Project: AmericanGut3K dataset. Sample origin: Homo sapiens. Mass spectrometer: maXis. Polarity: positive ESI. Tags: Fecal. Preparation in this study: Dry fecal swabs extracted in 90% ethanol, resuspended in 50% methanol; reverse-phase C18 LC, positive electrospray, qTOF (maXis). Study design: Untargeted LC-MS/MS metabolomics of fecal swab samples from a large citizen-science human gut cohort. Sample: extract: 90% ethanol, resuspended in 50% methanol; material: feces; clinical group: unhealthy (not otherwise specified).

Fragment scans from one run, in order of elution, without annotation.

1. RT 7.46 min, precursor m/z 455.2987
Dominant (over 50%): m/z 455.3000
Minor (5 to 20%): m/z 308.9941 / 283.2637 / 221.1414 / 159.1144 / 134.0850 / 125.0959 / 121.0660 / 109.0652 / 98.9787 / 97.1006
Trace (up to 5%): m/z 213.1423 / 149.1322 / 121.1007

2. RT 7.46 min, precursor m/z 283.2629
Dominant (over 50%): m/z 283.2654
Minor (5 to 20%): m/z 133.0896 / 128.1049 / 127.0337 / 113.1023 / 95.0884
Trace (up to 5%): m/z 251.0184 / 243.2953 / 115.1095 / 97.0993

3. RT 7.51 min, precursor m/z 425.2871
Dominant (over 50%): m/z 425.2904
Minor (5 to 20%): m/z 385.1645 / 285.2573 / 215.1766 / 185.1622 / 177.0947 / 173.1336 / 166.0907 / 107.0879 / 93.0698
Trace (up to 5%): m/z 201.1587 / 135.1178 / 95.0841 / 89.0631

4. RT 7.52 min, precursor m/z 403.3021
Dominant (over 50%): m/z 283.2631
Major (20 to 50%): m/z 166.0840
Minor (5 to 20%): m/z 401.2827 / 338.2959 / 284.2681 / 283.2294 / 255.2321 / 241.7785 / 129.0894 / 129.0564 / 120.0789 / 95.0842
Trace (up to 5%): m/z 277.7240 / 131.0635

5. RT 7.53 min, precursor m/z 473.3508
Dominant (over 50%): m/z 283.2649
Major (20 to 50%): m/z 470.3157
Minor (5 to 20%): m/z 473.3512 / 471.3303 / 455.2503 / 440.3733 / 322.3085 / 284.2748 / 127.1146 / 90.0609
Trace (up to 5%): m/z 264.1670 / 215.1252 / 177.1689 / 109.1010

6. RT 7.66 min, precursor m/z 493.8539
Dominant (over 50%): m/z 485.8420 / 485.3383 / 283.2625 / 177.1167 / 155.0994 / 133.0873 / 89.0588
Major (20 to 50%): m/z 366.7899 / 322.7368 / 300.2319 / 255.2283 / 221.1355 / 146.0976 / 123.1225

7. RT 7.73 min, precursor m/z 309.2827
Dominant (over 50%): m/z 309.2799
Minor (5 to 20%): m/z 292.1027 / 270.2914 / 269.3095 / 268.2986 / 219.2137 / 168.8679 / 121.0393 / 98.0635 / 95.0898 / 81.0704 / 79.9681

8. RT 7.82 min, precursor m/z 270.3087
Dominant (over 50%): m/z 119.0842 / 79.9770

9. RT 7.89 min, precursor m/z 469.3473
Dominant (over 50%): m/z 469.3518 / 466.5318
Major (20 to 50%): m/z 467.5339
Minor (5 to 20%): m/z 466.3357 / 462.9425 / 327.2180 / 311.2888 / 300.3068 / 297.2492 / 290.2660 / 228.2117 / 227.2092 / 123.1140 / 115.1180

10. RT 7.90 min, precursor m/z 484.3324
Dominant (over 50%): m/z 311.2950
Minor (5 to 20%): m/z 481.3531 / 312.2999 / 299.7120 / 276.2794 / 267.1591 / 176.1419 / 173.1525 / 144.0745 / 133.0844 / 124.0833 / 95.0874
Trace (up to 5%): m/z 307.2424 / 97.0988

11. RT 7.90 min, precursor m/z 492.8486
Dominant (over 50%): m/z 311.2952
Minor (5 to 20%): m/z 435.3219 / 313.3090 / 312.2982 / 233.2315 / 227.2052 / 199.1241 / 177.1113 / 175.0993 / 155.1064 / 133.0882 / 89.0606
Trace (up to 5%): m/z 297.2838 / 221.1355

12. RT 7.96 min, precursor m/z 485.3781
Dominant (over 50%): m/z 485.3789
Major (20 to 50%): m/z 483.3250
Minor (5 to 20%): m/z 311.3058 / 173.1532 / 83.0786
Trace (up to 5%): m/z 454.8064 / 167.1424 / 122.8994 / 121.1006 / 115.1159 / 109.1038 / 97.1041 / 81.0688 / 81.0290

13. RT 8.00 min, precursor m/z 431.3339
Dominant (over 50%): m/z 311.2956
Minor (5 to 20%): m/z 429.7940 / 357.2677 / 312.2974 / 285.1852 / 283.2622 / 247.2430 / 164.9962 / 120.0822 / 89.0613
Trace (up to 5%): m/z 313.3039 / 137.1336 / 131.0504 / 117.0540

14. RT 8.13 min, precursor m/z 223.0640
Dominant (over 50%): m/z 223.0620 / 207.0343 / 206.8812 / 191.9969 / 155.9748 / 139.9732 / 135.1142 / 135.0225
Major (20 to 50%): m/z 210.0165 / 200.9781 / 156.9843

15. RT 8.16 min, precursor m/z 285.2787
Dominant (over 50%): m/z 285.2820
Minor (5 to 20%): m/z 149.1312 / 139.1149 / 131.1076 / 117.0906 / 115.0679 / 103.0755 / 89.0585 / 83.0868
Trace (up to 5%): m/z 260.9508 / 215.1980 / 194.1203 / 107.0572 / 81.0705

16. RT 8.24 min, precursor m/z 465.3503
Dominant (over 50%): m/z 177.1132 / 89.0593
Major (20 to 50%): m/z 373.1079 / 341.3343 / 312.3153 / 299.2194 / 242.2893 / 227.2001 / 225.0428 / 199.1285 / 175.1464 / 155.0939 / 103.0357 / 95.0793

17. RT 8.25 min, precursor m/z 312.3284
Dominant (over 50%): m/z 312.3277
Trace (up to 5%): m/z 310.3146 / 299.7585 / 255.8512 / 221.1438 / 190.9433 / 128.1113

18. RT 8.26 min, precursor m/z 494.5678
Dominant (over 50%): m/z 494.5678
Minor (5 to 20%): m/z 433.3499 / 404.1865 / 317.3205 / 221.1373 / 163.1488
Trace (up to 5%): m/z 435.2736 / 270.2599 / 267.1706 / 227.2032 / 189.0904 / 188.1009 / 133.0832 / 81.0699

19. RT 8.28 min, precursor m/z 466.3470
Dominant (over 50%): m/z 177.1142 / 133.0877
Major (20 to 50%): m/z 464.3493 / 464.3095 / 463.3402 / 243.1466 / 231.2095 / 199.1237 / 155.0959 / 117.0888 / 89.0611
Minor (5 to 20%): m/z 349.9238 / 297.7978 / 123.1186

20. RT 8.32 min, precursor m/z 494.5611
Dominant (over 50%): m/z 494.5665
Minor (5 to 20%): m/z 98.9848
Trace (up to 5%): m/z 491.3601 / 449.3455 / 283.1749 / 262.8550 / 251.0444 / 242.2666 / 219.1728 / 191.1827 / 173.0164 / 133.0816 / 119.0895 / 117.0905

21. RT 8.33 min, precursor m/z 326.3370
Dominant (over 50%): m/z 324.3315 / 309.1738 / 307.2320 / 282.2475 / 265.1214 / 205.1198 / 185.1295 / 133.0845 / 113.1366 / 98.9830 / 88.0760
Major (20 to 50%): m/z 247.1170 / 205.1951 / 122.1095

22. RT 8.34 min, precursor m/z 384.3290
Dominant (over 50%): m/z 384.3311
Minor (5 to 20%): m/z 339.3397 / 338.3417 / 291.2371 / 135.1112 / 122.0642 / 109.1022 / 98.1020 / 87.0440
Trace (up to 5%): m/z 327.1546 / 321.3097

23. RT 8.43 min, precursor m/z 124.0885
Dominant (over 50%): m/z 124.0873
Minor (5 to 20%): m/z 124.0636 / 123.9644 / 123.1030 / 123.0818

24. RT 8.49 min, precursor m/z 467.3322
Dominant (over 50%): m/z 467.3356
Minor (5 to 20%): m/z 465.3553 / 463.3834 / 233.1345 / 229.0441 / 209.0336 / 189.1667 / 138.0990 / 120.0724 / 107.0901 / 87.0816 / 83.0850
Trace (up to 5%): m/z 325.1916 / 121.1019

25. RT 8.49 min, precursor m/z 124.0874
Dominant (over 50%): m/z 124.0871
Minor (5 to 20%): m/z 83.0611

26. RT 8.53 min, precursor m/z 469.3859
Dominant (over 50%): m/z 469.3853
Major (20 to 50%): m/z 466.5334
Minor (5 to 20%): m/z 467.5400 / 467.3287
Trace (up to 5%): m/z 449.3483 / 429.3602 / 393.2290 / 322.8550 / 239.1332 / 214.2660 / 197.1229 / 178.1743 / 155.0113 / 85.0656

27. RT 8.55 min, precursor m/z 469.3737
Dominant (over 50%): m/z 466.5327
Major (20 to 50%): m/z 467.5400 / 467.3315
Minor (5 to 20%): m/z 467.2567 / 309.1888 / 239.1396 / 231.2117 / 177.1657 / 151.1037 / 127.0574
Trace (up to 5%): m/z 395.1971 / 311.3009 / 175.1326 / 142.1570

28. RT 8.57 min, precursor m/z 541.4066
Dominant (over 50%): m/z 541.4073
Major (20 to 50%): m/z 87.0447
Minor (5 to 20%): m/z 539.3897 / 538.4268 / 445.3069 / 423.0529 / 307.9376 / 283.2784 / 282.2804 / 249.2935 / 218.8716 / 199.1363 / 142.9401 / 117.0908

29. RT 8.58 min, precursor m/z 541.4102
Dominant (over 50%): m/z 541.4080
Minor (5 to 20%): m/z 539.5456 / 367.3369 / 355.4392 / 350.7697 / 312.3035 / 283.2777 / 282.2807 / 281.0566 / 227.1979 / 175.1366 / 94.0702 / 85.0471 / 81.0307

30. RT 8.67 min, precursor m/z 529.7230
Dominant (over 50%): m/z 339.3253 / 175.1329 / 117.0914
Major (20 to 50%): m/z 527.3998 / 233.1725 / 87.0470
Minor (5 to 20%): m/z 312.3032 / 291.2167 / 204.1564 / 146.9682 / 146.1138 / 137.1030 / 101.0958 / 99.0799

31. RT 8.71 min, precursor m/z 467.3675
Dominant (over 50%): m/z 467.3715
Major (20 to 50%): m/z 421.3356 / 133.0894
Minor (5 to 20%): m/z 447.3860 / 407.2455 / 273.2203 / 270.3204 / 239.1500 / 171.1126 / 155.1852 / 117.0855 / 97.1036 / 85.0631 / 80.0578

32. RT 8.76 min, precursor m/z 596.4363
Dominant (over 50%): m/z 117.0906 / 86.0610
Major (20 to 50%): m/z 593.6010 / 233.1740 / 189.1413 / 175.1320 / 117.0557
Minor (5 to 20%): m/z 312.3006 / 311.3138 / 310.3078 / 260.1833 / 176.1343 / 137.1058 / 87.0428

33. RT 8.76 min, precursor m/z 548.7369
Dominant (over 50%): m/z 227.2026 / 199.1716 / 175.1351 / 117.0909
Major (20 to 50%): m/z 311.2934 / 233.1765 / 228.2024 / 146.1118
Minor (5 to 20%): m/z 349.2430 / 336.0573 / 298.3486 / 291.2216 / 234.1772 / 200.1740

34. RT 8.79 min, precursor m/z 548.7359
Dominant (over 50%): m/z 175.1332 / 117.0920
Major (20 to 50%): m/z 291.2156 / 255.2320 / 233.1789 / 171.1366 / 146.1111
Minor (5 to 20%): m/z 408.3119 / 349.2602 / 339.1346 / 282.2843 / 199.1743 / 115.0769 / 108.0889

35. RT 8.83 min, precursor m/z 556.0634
Dominant (over 50%): m/z 233.1749 / 117.0921
Major (20 to 50%): m/z 554.4131 / 553.3976 / 291.2163 / 273.1837 / 224.1717 / 215.1479 / 186.1291 / 175.1321 / 115.0745 / 81.0315
Minor (5 to 20%): m/z 244.1723 / 89.0581

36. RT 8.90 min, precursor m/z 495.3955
Dominant (over 50%): m/z 98.9837
Minor (5 to 20%): m/z 493.5490 / 436.3690 / 435.3552 / 283.1787 / 267.1719 / 116.9973
Trace (up to 5%): m/z 457.3355 / 277.1954 / 271.3207 / 268.1898 / 230.2219 / 105.0333 / 87.0480

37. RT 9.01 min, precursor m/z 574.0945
Dominant (over 50%): m/z 175.1337 / 117.0909
Major (20 to 50%): m/z 233.1775 / 215.1458
Minor (5 to 20%): m/z 571.4282 / 293.2049 / 291.2163 / 255.1514 / 244.1683 / 204.1552 / 186.1259 / 146.1138 / 115.0766 / 101.0979

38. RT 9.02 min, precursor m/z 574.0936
Dominant (over 50%): m/z 175.1338 / 117.0900
Major (20 to 50%): m/z 215.1425 / 186.1217 / 157.1037
Minor (5 to 20%): m/z 349.2600 / 313.1980 / 291.2198 / 244.1691 / 233.1757 / 177.1138 / 115.0763 / 99.0832 / 81.0328

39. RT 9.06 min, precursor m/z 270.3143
Dominant (over 50%): m/z 270.3179
Minor (5 to 20%): m/z 253.2208
Trace (up to 5%): m/z 235.0204 / 196.1064 / 195.1005 / 99.1202

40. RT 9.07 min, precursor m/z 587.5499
Dominant (over 50%): m/z 587.5518
Minor (5 to 20%): m/z 586.0464 / 585.5133 / 585.4110 / 584.4769 / 291.7152 / 233.1721 / 175.1334 / 157.1065 / 146.1138 / 117.0922 / 98.0566 / 87.0448 / 81.0335

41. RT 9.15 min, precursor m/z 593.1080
Dominant (over 50%): m/z 117.0924
Major (20 to 50%): m/z 590.4036 / 310.3115 / 233.1745 / 175.1333 / 99.0825
Minor (5 to 20%): m/z 590.0720 / 371.2436 / 309.3303 / 255.1503 / 244.1737 / 244.1458 / 186.1230 / 135.1029

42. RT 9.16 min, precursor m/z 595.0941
Dominant (over 50%): m/z 186.1238 / 117.0909
Major (20 to 50%): m/z 310.3118 / 291.2174 / 233.1752 / 215.1440 / 175.1318 / 101.0952 / 81.0324
Minor (5 to 20%): m/z 309.3278 / 244.1661 / 176.1342 / 118.0952 / 99.0803

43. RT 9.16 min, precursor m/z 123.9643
Dominant (over 50%): m/z 123.9633
Minor (5 to 20%): m/z 97.0755

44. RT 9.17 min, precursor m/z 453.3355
Dominant (over 50%): m/z 453.3392
Major (20 to 50%): m/z 187.0359 / 98.9852
Minor (5 to 20%): m/z 451.2298 / 436.3695 / 417.3718 / 404.3755 / 394.2138 / 276.2766 / 267.1634 / 236.2297 / 231.0839 / 188.0394 / 147.1201

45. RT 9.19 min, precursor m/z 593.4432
Dominant (over 50%): m/z 175.1335 / 117.0920
Major (20 to 50%): m/z 310.3151 / 244.1684 / 233.1756 / 215.1433 / 204.1517 / 186.1247 / 81.0313
Minor (5 to 20%): m/z 349.2583 / 311.3152 / 291.2155 / 115.0737 / 108.0862

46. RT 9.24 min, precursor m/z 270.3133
Dominant (over 50%): m/z 270.3172
Trace (up to 5%): m/z 254.2478 / 196.1140 / 156.0085 / 116.9979 / 83.0853

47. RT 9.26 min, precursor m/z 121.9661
Dominant (over 50%): m/z 121.9650
Minor (5 to 20%): m/z 103.9548 / 83.0585
Trace (up to 5%): m/z 80.9392

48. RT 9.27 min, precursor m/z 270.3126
Dominant (over 50%): m/z 270.3145
Trace (up to 5%): m/z 251.2064 / 207.2106 / 141.1609 / 125.1372 / 95.0872 / 85.0975

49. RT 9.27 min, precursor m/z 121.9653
Dominant (over 50%): m/z 121.9656
Major (20 to 50%): m/z 122.0979
Minor (5 to 20%): m/z 121.9022 / 121.0305

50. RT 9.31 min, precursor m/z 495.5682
Dominant (over 50%): m/z 495.5686
Major (20 to 50%): m/z 98.9859
Minor (5 to 20%): m/z 493.5638 / 493.5271 / 492.5600 / 461.2758 / 402.3706 / 285.1778 / 267.1747 / 230.1319 / 221.1340 / 175.1465 / 157.1183 / 103.9427

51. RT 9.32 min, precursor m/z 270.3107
Dominant (over 50%): m/z 153.1293 / 118.0863 / 99.1148 / 85.1050

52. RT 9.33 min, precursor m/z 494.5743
Dominant (over 50%): m/z 494.5678
Minor (5 to 20%): m/z 267.1622 / 264.2682 / 242.2819 / 98.9834
Trace (up to 5%): m/z 478.4977 / 461.4332 / 452.7257 / 435.3516 / 365.2797 / 270.3151 / 116.9957 / 95.0837 / 83.0870

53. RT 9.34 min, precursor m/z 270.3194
Dominant (over 50%): m/z 270.3161
Minor (5 to 20%): m/z 85.1008
Trace (up to 5%): m/z 268.1772 / 268.0192 / 240.2366 / 205.1207 / 172.0871 / 148.1709 / 139.1490 / 114.0894 / 86.1038

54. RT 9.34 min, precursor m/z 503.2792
Dominant (over 50%): m/z 503.2840
Minor (5 to 20%): m/z 501.5078 / 501.3804 / 501.2679 / 500.4143 / 457.2822 / 399.2248 / 362.7984 / 288.0130 / 205.1572 / 194.0406 / 181.0920 / 177.1093 / 123.0202

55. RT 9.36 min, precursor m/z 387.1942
Dominant (over 50%): m/z 387.1963
Minor (5 to 20%): m/z 385.3453 / 385.2919 / 341.1893 / 339.2607 / 322.2710 / 311.2864 / 283.1576 / 275.2711 / 269.1782 / 255.2190 / 148.1184 / 123.0811
Trace (up to 5%): m/z 218.0867

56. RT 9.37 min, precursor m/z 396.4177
Dominant (over 50%): m/z 396.4231
Minor (5 to 20%): m/z 323.2501 / 299.1611 / 298.3100 / 230.2474 / 200.1909 / 195.1238 / 134.0865 / 83.0865
Trace (up to 5%): m/z 394.3210 / 357.1521 / 295.1897 / 238.0426 / 105.0710

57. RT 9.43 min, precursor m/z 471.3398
Dominant (over 50%): m/z 471.3365
Minor (5 to 20%): m/z 469.2158 / 468.5427 / 466.7099 / 298.0009 / 172.0999 / 104.9916 / 99.1115 / 81.0678
Trace (up to 5%): m/z 469.3033 / 466.8627 / 429.3240 / 412.3324 / 311.1735

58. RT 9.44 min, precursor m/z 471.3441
Dominant (over 50%): m/z 104.9935
Major (20 to 50%): m/z 469.3460 / 469.3077 / 468.5399 / 427.2707 / 268.2982 / 257.2518 / 166.1651 / 109.1035
Minor (5 to 20%): m/z 469.2085 / 468.4111 / 468.3573 / 337.1448 / 239.1960

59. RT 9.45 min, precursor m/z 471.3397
Dominant (over 50%): m/z 471.3348
Minor (5 to 20%): m/z 424.3754 / 104.9909
Trace (up to 5%): m/z 468.5627 / 468.5226 / 429.2268 / 428.3827 / 427.6562 / 177.1128 / 177.0898 / 155.0780 / 139.0615 / 133.0691 / 97.1022

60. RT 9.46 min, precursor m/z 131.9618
Dominant (over 50%): m/z 131.9616 / 121.9676
Major (20 to 50%): m/z 86.0942
Minor (5 to 20%): m/z 109.0231

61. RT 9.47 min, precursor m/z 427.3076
Dominant (over 50%): m/z 427.3086
Minor (5 to 20%): m/z 301.2857 / 258.2896 / 226.2209 / 201.1295 / 175.1142 / 164.9863
Trace (up to 5%): m/z 425.3707 / 425.2762 / 366.3726 / 296.2219 / 165.0783

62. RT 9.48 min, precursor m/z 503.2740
Dominant (over 50%): m/z 501.5116 / 501.3479 / 457.2707 / 439.3953 / 133.0845
Major (20 to 50%): m/z 501.4226 / 500.3287 / 458.2745 / 399.2324 / 367.2835 / 357.2611 / 297.1301 / 168.0800 / 119.0820

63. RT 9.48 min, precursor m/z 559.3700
Dominant (over 50%): m/z 557.3555 / 556.5554 / 556.4697 / 539.4904 / 515.3277 / 263.1945 / 89.0632 / 87.0437
Major (20 to 50%): m/z 557.5328 / 556.3506 / 544.5136 / 457.2722 / 291.2173 / 156.0426

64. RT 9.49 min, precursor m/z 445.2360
Dominant (over 50%): m/z 445.2391
Major (20 to 50%): m/z 443.3017
Minor (5 to 20%): m/z 442.3063 / 401.2308 / 400.2383 / 399.2291 / 383.2759 / 282.2811 / 243.1186 / 226.1133 / 209.0060 / 207.1787 / 192.1149 / 177.0895

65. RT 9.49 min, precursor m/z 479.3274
Dominant (over 50%): m/z 479.3252 / 98.9857
Minor (5 to 20%): m/z 477.3346 / 465.2235 / 435.3769 / 421.2604 / 311.1485 / 267.1790 / 235.2436 / 204.1573 / 175.1462 / 168.0762 / 124.9378 / 87.0427

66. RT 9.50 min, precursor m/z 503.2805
Dominant (over 50%): m/z 503.2796
Minor (5 to 20%): m/z 501.3344 / 500.4416 / 457.2795 / 441.2845 / 341.3062 / 265.2749 / 257.1729 / 159.1216 / 133.0657
Trace (up to 5%): m/z 501.4080 / 501.3783 / 460.2914 / 203.1823

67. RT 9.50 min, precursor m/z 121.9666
Dominant (over 50%): m/z 121.9659
Minor (5 to 20%): m/z 108.9444 / 106.0643

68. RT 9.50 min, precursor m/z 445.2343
Dominant (over 50%): m/z 445.2392 / 443.3317
Major (20 to 50%): m/z 443.3010 / 399.2367
Minor (5 to 20%): m/z 443.2591 / 443.1185 / 400.2275 / 399.1657 / 342.0180 / 341.1880 / 239.1527 / 216.9202 / 125.1236 / 91.0569

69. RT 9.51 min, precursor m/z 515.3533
Dominant (over 50%): m/z 515.3558
Major (20 to 50%): m/z 513.5081
Minor (5 to 20%): m/z 513.4372 / 512.4927 / 455.2036 / 441.1526 / 351.2068 / 284.2717 / 272.1816 / 144.0771 / 98.9839
Trace (up to 5%): m/z 496.3014 / 154.0526 / 81.0312

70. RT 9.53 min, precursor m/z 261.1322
Dominant (over 50%): m/z 261.1312
Minor (5 to 20%): m/z 259.2848 / 227.1207 / 215.8942 / 206.1125 / 187.0769 / 182.1039 / 90.9799

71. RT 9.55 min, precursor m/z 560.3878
Dominant (over 50%): m/z 560.3806 / 515.3189 / 117.0902
Major (20 to 50%): m/z 557.4050 / 502.1349 / 457.2814 / 399.3954 / 371.1028 / 338.3427 / 310.3097 / 282.2673 / 264.2681 / 181.1106 / 165.1604

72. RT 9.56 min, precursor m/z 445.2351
Dominant (over 50%): m/z 445.2376
Major (20 to 50%): m/z 443.3333 / 400.2344
Minor (5 to 20%): m/z 443.4576 / 443.2987 / 429.2347 / 341.1914 / 325.3665 / 214.2387 / 172.1167 / 149.0202 / 117.0914 / 88.0379 / 82.9453

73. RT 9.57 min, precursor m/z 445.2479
Dominant (over 50%): m/z 443.3067 / 443.2671 / 399.2410 / 97.1016
Major (20 to 50%): m/z 400.2354 / 359.1901 / 341.1978 / 313.1806 / 263.1699 / 155.0748

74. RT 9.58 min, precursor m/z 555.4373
Dominant (over 50%): m/z 555.4347
Minor (5 to 20%): m/z 553.9092 / 553.8535 / 553.3372 / 468.5287 / 295.2697 / 284.1786 / 282.2791 / 264.2483 / 184.0444 / 177.0930 / 124.0855 / 99.0802 / 87.0438

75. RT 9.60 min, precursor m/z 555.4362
Dominant (over 50%): m/z 555.4355
Minor (5 to 20%): m/z 553.8478 / 553.4062 / 553.3199 / 552.4893 / 552.4234 / 544.5091 / 493.2762 / 469.3204 / 371.2167 / 203.1292 / 142.1704 / 124.0864 / 87.0493

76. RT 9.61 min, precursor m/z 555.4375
Dominant (over 50%): m/z 555.4310
Minor (5 to 20%): m/z 553.4425 / 553.3557 / 553.2902 / 553.0928 / 545.8777 / 531.3594 / 327.2025 / 249.1388 / 177.1127 / 155.0057 / 123.1163 / 95.0831 / 87.0471

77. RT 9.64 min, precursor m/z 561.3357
Dominant (over 50%): m/z 561.3290 / 559.3868
Minor (5 to 20%): m/z 559.5687 / 522.2814 / 515.3071 / 487.1262 / 474.4559 / 326.2674 / 310.3084 / 297.0849 / 282.2752 / 231.1032 / 174.1044 / 124.0885

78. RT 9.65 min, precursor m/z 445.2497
Dominant (over 50%): m/z 445.2434
Major (20 to 50%): m/z 443.3324 / 443.3016 / 399.2365
Minor (5 to 20%): m/z 396.7713 / 375.7218 / 304.1400 / 268.1882 / 211.1837 / 200.8369 / 185.1299 / 91.0386 / 89.0626 / 85.1021

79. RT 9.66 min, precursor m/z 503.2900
Dominant (over 50%): m/z 501.3450 / 457.2695
Major (20 to 50%): m/z 501.3973 / 501.2802 / 500.4092 / 499.4330 / 399.2402 / 341.1888 / 326.2866 / 314.8008 / 266.7477 / 171.0136 / 159.1114 / 157.1612

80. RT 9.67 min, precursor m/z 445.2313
Dominant (over 50%): m/z 443.3364
Major (20 to 50%): m/z 443.3009 / 400.2461 / 341.1632 / 249.1817 / 219.1083 / 184.2286 / 87.0436
Minor (5 to 20%): m/z 401.2316 / 399.2204 / 353.2284 / 295.1568 / 149.0501

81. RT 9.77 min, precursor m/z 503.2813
Dominant (over 50%): m/z 503.2838 / 457.2735
Minor (5 to 20%): m/z 501.3730 / 501.3374 / 500.8596 / 436.9812 / 415.2265 / 411.2741 / 399.2398 / 311.2991 / 265.1110 / 248.1585 / 215.0523 / 164.1477

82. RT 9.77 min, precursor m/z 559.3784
Dominant (over 50%): m/z 559.3839
Major (20 to 50%): m/z 87.0438
Minor (5 to 20%): m/z 557.3575 / 556.4208 / 556.3729 / 515.3394 / 479.2626 / 407.1817 / 287.1425 / 239.2335 / 199.1287 / 133.0876 / 117.0878 / 115.0733

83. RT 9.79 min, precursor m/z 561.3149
Dominant (over 50%): m/z 559.3828
Major (20 to 50%): m/z 559.5161
Minor (5 to 20%): m/z 559.2901 / 519.2527 / 479.3186 / 457.2753 / 310.3095 / 233.1288 / 156.9472
Trace (up to 5%): m/z 525.4426 / 517.3332 / 515.3126 / 281.2977 / 87.0444

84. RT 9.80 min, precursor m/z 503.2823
Dominant (over 50%): m/z 503.2827
Minor (5 to 20%): m/z 501.3614 / 476.4008 / 457.2792 / 435.1888 / 417.2151 / 399.2440 / 203.1763 / 162.0287
Trace (up to 5%): m/z 501.2914 / 416.2668 / 356.1330 / 179.1285 / 115.0729

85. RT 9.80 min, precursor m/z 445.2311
Dominant (over 50%): m/z 443.3361 / 443.2959
Major (20 to 50%): m/z 443.2595 / 443.1233 / 399.2364 / 387.1940 / 341.1848 / 314.1964 / 297.2726 / 221.1534 / 203.1846 / 149.1330 / 139.0746 / 107.9670

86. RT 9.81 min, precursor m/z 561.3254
Dominant (over 50%): m/z 561.3253 / 559.3781
Minor (5 to 20%): m/z 559.5186 / 559.4645 / 515.3162 / 479.3362 / 310.3190
Trace (up to 5%): m/z 558.5679 / 517.3802 / 516.3228 / 469.3284 / 327.3333 / 282.2863 / 140.0511

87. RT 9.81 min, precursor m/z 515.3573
Dominant (over 50%): m/z 515.3564
Minor (5 to 20%): m/z 512.5059 / 512.3751 / 469.3126 / 332.2932 / 300.1413 / 191.1643 / 84.0477
Trace (up to 5%): m/z 473.2741 / 379.2936 / 371.2639 / 328.2033 / 256.2510 / 213.1459

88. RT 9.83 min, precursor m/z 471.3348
Dominant (over 50%): m/z 471.3283
Minor (5 to 20%): m/z 469.4171 / 468.5392 / 468.4108 / 423.3599 / 216.9830
Trace (up to 5%): m/z 469.2310 / 90.9774

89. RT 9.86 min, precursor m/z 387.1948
Dominant (over 50%): m/z 387.1952 / 385.2546
Major (20 to 50%): m/z 385.2952
Minor (5 to 20%): m/z 341.1883 / 329.1748 / 299.1126 / 295.1824

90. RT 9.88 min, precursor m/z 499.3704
Dominant (over 50%): m/z 499.3722
Major (20 to 50%): m/z 133.0226
Minor (5 to 20%): m/z 497.5618 / 497.2299 / 476.3918 / 457.3378 / 411.3425 / 388.2152 / 282.3097 / 198.0888 / 120.0868
Trace (up to 5%): m/z 475.4042 / 289.1590 / 203.1264

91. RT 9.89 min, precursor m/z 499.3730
Dominant (over 50%): m/z 499.3733
Major (20 to 50%): m/z 133.0238
Minor (5 to 20%): m/z 497.5696 / 496.5740 / 458.3352 / 411.3234 / 399.2382 / 203.1327 / 87.0414
Trace (up to 5%): m/z 497.2767 / 496.3435 / 457.3379 / 152.1172 / 88.0497
